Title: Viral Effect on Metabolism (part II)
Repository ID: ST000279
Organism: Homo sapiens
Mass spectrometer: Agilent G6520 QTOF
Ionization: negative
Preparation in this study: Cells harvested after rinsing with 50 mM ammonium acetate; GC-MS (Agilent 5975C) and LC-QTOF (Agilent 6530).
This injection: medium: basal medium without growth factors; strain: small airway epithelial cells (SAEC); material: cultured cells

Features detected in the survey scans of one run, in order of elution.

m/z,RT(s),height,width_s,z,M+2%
241.216,961,1.1e3,31,-,-
210.971,961,1.1e3,14,-,-
414.253,962,1.1e3,113,-,-
565.320,962,9.2e2,31,-,-
304.167,962,8.7e2,14,-,-
330.989,962,8.1e2,8,-,-
199.170,963,8.3e2,28,-,-
463.295,965,1.5e3,34,-,-
418.250,965,9.4e2,30,-,-
423.274,966,1.3e3,14,-,-
235.180,966,9.6e2,42,-,-
263.038,966,9.5e2,64,-,-
419.272,969,9.7e2,13,-,-
209.070,970,1.1e3,15,-,-
445.290,970,9.5e2,11,-,-
176.930,973,8.3e2,40,-,-
583.340,974,1.1e3,11,-,-
474.283,974,7.5e2,21,-,-
450.312,975,1.5e3,19,-,-
391.246,976,1.1e3,7,-,-
134.973,978,1.0e3,8,-,-
132.997,978,1.0e3,20,-,-
77.120,979,1.0e3,20,-,-
297.201,979,8.3e2,26,-,-
168.027,979,7.6e2,22,-,-
226.994,982,1.0e3,15,-,-
957.967,983,8.1e2,21,-,-
281.246,984,1.0e3,17,-,-
304.168,985,9.2e2,10,-,-
474.289,986,8.2e2,13,-,-
271.084,987,7.5e2,20,-,-
460.310,987,7.4e2,13,-,-
423.274,988,1.2e3,11,-,-
199.172,988,8.0e2,15,-,-
592.332,988,7.5e2,5,-,-
281.250,989,8.1e2,18,-,-
391.252,991,1.3e3,13,-,-
445.291,992,9.5e2,24,-,-
180.994,992,9.0e2,15,-,-
565.324,992,8.9e2,39,-,-
625.399,992,7.5e2,17,-,-
188.939,993,1.0e3,14,-,-
418.247,994,9.5e2,18,-,-
175.164,996,9.2e2,13,-,-
436.282,996,7.7e2,44,-,-
241.215,997,1.1e3,10,-,-
419.266,997,1.0e3,19,-,-
431.270,997,7.7e2,11,-,-
253.072,999,7.8e2,10,-,-
255.026,999,7.7e2,40,-,-
489.283,1000,1.2e3,26,-,-
608.384,1000,1.1e3,78,-,-
404.235,1000,9.1e2,21,-,-
489.291,1001,1.2e3,18,-,-
230.987,1001,9.4e2,6,-,-
423.271,1002,1.2e3,7,-,-
409.281,1002,9.2e2,27,-,-
460.312,1002,7.6e2,9,-,-
325.184,1003,1.1e3,16,-,-
406.248,1003,8.8e2,58,-,-
330.982,1003,7.6e2,16,-,-
365.240,1004,1.4e3,7,-,-
209.069,1004,1.0e3,32,-,-
119.136,1005,1.2e3,425,-,-
940.001,1005,1.1e3,10,-,-
969.006,1005,8.3e2,5,-,-
983.260,1005,7.7e2,7,-,-
392.241,1005,7.5e2,41,-,-
198.957,1006,1.1e3,39,-,-
311.168,1006,8.0e2,14,-,-
600.375,1006,7.8e2,19,-,-
445.289,1007,1.2e3,37,-,-
431.278,1008,9.7e2,9,-,-
230.988,1009,1.1e3,17,-,-
275.106,1009,1.0e3,77,-,-
137.024,1009,9.5e2,14,-,-
297.205,1009,7.6e2,9,-,-
431.272,1010,1.2e3,15,-,-
583.344,1011,1.1e3,12,-,-
417.270,1012,9.1e2,73,-,-
235.181,1013,1.2e3,23,-,-
347.009,1013,7.8e2,18,-,-
418.252,1014,1.0e3,12,-,-
199.170,1014,9.4e2,31,-,-
460.307,1014,8.5e2,8,-,-
601.348,1014,7.6e2,61,-,-
419.266,1015,9.9e2,15,-,-
234.921,1015,8.2e2,5,-,-
997.016,1015,8.0e2,23,-,-
330.986,1016,1.1e3,17,-,-
188.939,1016,9.0e2,32,-,-
490.300,1016,7.5e2,7,-,-
210.916,1017,1.1e3,44,-,-
499.279,1017,7.7e2,11,-,-
565.325,1018,1.0e3,13,-,-
489.282,1020,1.3e3,14,-,-
436.280,1020,8.8e2,34,-,-
176.931,1020,8.5e2,28,-,-
134.973,1020,7.5e2,12,-,-
354.853,1020,7.4e2,12,-,-
